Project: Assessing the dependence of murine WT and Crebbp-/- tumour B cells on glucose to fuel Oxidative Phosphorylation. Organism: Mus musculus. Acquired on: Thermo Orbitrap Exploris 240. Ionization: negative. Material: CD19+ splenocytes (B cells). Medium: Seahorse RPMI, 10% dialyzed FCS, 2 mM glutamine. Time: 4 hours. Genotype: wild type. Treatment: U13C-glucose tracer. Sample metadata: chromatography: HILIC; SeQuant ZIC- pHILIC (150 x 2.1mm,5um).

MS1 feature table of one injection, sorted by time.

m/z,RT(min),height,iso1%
303.002,6.71,3.9e4,-
281.972,6.71,3.4e4,-
169.087,6.71,3.1e4,-
224.013,6.73,3.2e5,-
307.067,6.73,7.1e4,-
435.101,6.73,6.1e4,-
264.005,6.74,5.3e4,-
316.880,6.74,4.5e4,-
173.829,6.74,4.5e4,-
251.063,6.74,3.7e4,-
106.041,6.76,6.1e4,-
456.131,6.76,4.7e4,-
166.050,6.76,4.5e4,-
267.025,6.76,3.3e4,-
210.114,6.76,3.0e4,-
197.808,6.77,5.9e5,-
225.066,6.77,4.1e5,-
291.066,6.77,9.7e4,-
255.822,6.77,8.0e4,-
222.065,6.77,6.0e4,-
189.140,6.77,3.9e4,-
179.056,6.79,6.6e4,-
212.093,6.79,3.4e4,-
398.180,6.80,7.1e4,-
115.007,6.80,3.9e4,-
185.013,6.80,2.9e4,-
135.971,6.82,1.2e5,-
369.043,6.82,1.2e5,-
632.256,6.82,1.0e5,-
209.074,6.82,7.4e4,-
186.089,6.83,7.7e4,-
224.028,6.83,3.5e4,-
469.012,6.83,3.3e4,-
471.009,6.83,3.3e4,-
225.044,6.83,3.0e4,-
79.957,6.85,9.6e4,-
298.914,6.85,8.9e4,-
357.197,6.85,7.2e4,-
172.993,6.85,5.3e4,-
368.047,6.85,3.0e4,-
603.119,6.87,3.7e4,-
470.009,6.88,1.2e5,-
505.151,6.88,5.3e4,-
235.121,6.88,3.5e4,-
169.123,6.88,3.5e4,-
358.142,6.88,3.3e4,-
382.206,6.88,3.1e4,-
364.985,6.88,2.9e4,-
421.168,6.90,1.5e5,-
165.058,6.90,9.1e4,-
380.186,6.91,5.4e4,-
166.059,6.91,4.8e4,-
312.972,6.91,4.2e4,-
491.991,6.93,6.5e4,-
268.071,6.93,6.4e4,-
240.022,6.93,5.4e4,-
155.947,6.93,4.5e4,-
192.103,6.93,3.1e4,-
377.142,6.94,5.5e5,-
290.029,6.94,1.1e5,-
302.055,6.94,4.2e4,-
209.091,6.94,3.2e4,-
292.891,6.96,5.6e4,-
654.238,6.96,3.7e4,-
208.043,6.96,3.1e4,-
499.146,6.96,3.0e4,-
235.954,6.98,1.2e5,-
410.042,6.98,8.1e4,-
392.032,6.98,5.7e4,-
127.051,6.98,3.3e4,-
443.150,6.98,3.3e4,-
320.895,6.98,3.2e4,-
173.957,6.99,2.2e5,-
217.048,6.99,1.1e5,-
254.015,6.99,9.4e4,-
378.146,6.99,7.6e4,-
167.054,6.99,6.4e4,-
399.124,6.99,6.4e4,-
363.023,6.99,6.0e4,-
527.133,6.99,5.8e4,-
162.960,6.99,5.2e4,-
285.045,6.99,4.2e4,-
168.059,6.99,3.8e4,-
181.072,7.01,5.3e5,8
312.011,7.01,1.2e5,-
288.058,7.01,8.2e4,-
305.994,7.01,6.5e4,-
219.045,7.01,4.0e4,-
351.177,7.01,3.9e4,-
206.047,7.02,5.5e5,7
355.098,7.02,2.8e5,12
174.955,7.02,1.7e5,-
272.019,7.02,1.4e5,-
194.940,7.02,5.6e4,-
166.058,7.02,4.6e4,-
358.880,7.02,4.4e4,-
569.968,7.02,4.1e4,-
377.983,7.02,3.8e4,-
461.062,7.02,3.0e4,-
343.063,7.04,2.9e5,-
166.050,7.04,5.5e4,-
220.936,7.04,5.4e4,-
412.074,7.04,3.2e4,-
227.129,7.04,3.0e4,-
411.090,7.05,7.8e4,-
310.902,7.05,7.6e4,-
313.931,7.05,7.6e4,-
395.090,7.05,7.1e4,-
122.968,7.05,6.5e4,-
95.976,7.05,6.3e4,-
280.903,7.05,3.8e4,-
213.113,7.05,3.2e4,-
284.024,7.05,3.0e4,-
154.947,7.07,4.1e5,-
379.138,7.07,6.0e4,-
137.987,7.07,4.0e4,-
328.155,7.07,3.4e4,-
187.061,7.08,1.2e5,-
308.057,7.08,8.2e4,-
266.011,7.08,3.5e4,-
174.077,7.08,3.2e4,-
633.260,7.08,3.0e4,-
118.051,7.10,5.4e5,-
250.037,7.10,1.9e5,-
188.939,7.10,4.3e4,-
192.023,7.10,4.0e4,-
254.103,7.10,3.8e4,-
266.038,7.11,5.3e4,-
174.962,7.11,3.8e4,-
211.001,7.11,3.3e4,-
228.932,7.13,3.9e4,-
201.071,7.13,3.9e4,-
166.957,7.13,3.0e4,-
129.019,7.15,5.7e5,-
165.019,7.15,5.4e5,10
307.095,7.15,5.0e4,-
239.140,7.16,2.6e5,-
105.038,7.16,1.8e5,-
329.139,7.16,7.5e4,-
239.115,7.16,5.7e4,-
141.092,7.16,3.9e4,-
304.135,7.18,5.9e5,6
292.016,7.18,4.6e5,-
310.078,7.18,3.6e4,-
298.114,7.18,3.2e4,-
259.091,7.18,3.0e4,-
369.993,7.19,6.4e4,-
607.252,7.19,4.4e4,-
293.016,7.19,4.2e4,-
147.030,7.21,3.8e5,-
355.182,7.21,2.1e5,-
185.076,7.21,1.6e5,-
396.164,7.21,1.1e5,-
118.041,7.21,1.1e5,-
367.027,7.21,1.0e5,-
165.058,7.21,9.4e4,-
289.050,7.21,7.3e4,-
250.064,7.21,5.8e4,-
371.160,7.21,4.3e4,-
156.943,7.21,3.1e4,-
629.234,7.21,3.0e4,-
74.024,7.22,1.5e5,-
305.010,7.22,3.4e4,-
124.007,7.24,6.2e5,-
194.906,7.24,6.2e5,-
223.050,7.24,3.7e5,-
246.057,7.24,2.7e5,-
116.929,7.24,2.3e5,-
381.203,7.24,1.1e5,-
195.906,7.24,9.9e4,-
366.035,7.24,7.2e4,-
220.050,7.24,5.9e4,-
123.048,7.24,5.1e4,-
215.033,7.24,4.9e4,-
183.082,7.24,3.3e4,-
423.208,7.25,5.0e4,-
149.055,7.25,4.1e4,-
134.973,7.25,3.1e4,-
92.035,7.27,3.3e5,-
189.077,7.27,4.5e4,-
215.129,7.27,3.9e4,-
568.165,7.29,4.6e4,-
572.080,7.29,4.3e4,-
524.139,7.29,4.0e4,-
375.950,7.30,4.8e5,15
313.051,7.30,4.0e5,-
76.970,7.30,3.8e5,-
546.183,7.30,1.5e5,-
329.124,7.30,9.1e4,-
353.043,7.30,7.5e4,-
191.035,7.30,7.0e4,-
453.927,7.30,4.2e4,-
229.972,7.30,3.6e4,-
269.964,7.30,3.4e4,-
329.025,7.30,3.0e4,-
482.092,7.32,2.6e5,-
298.972,7.32,1.5e5,24
299.969,7.32,1.5e5,-
671.198,7.32,9.4e4,-
629.089,7.32,5.6e4,-
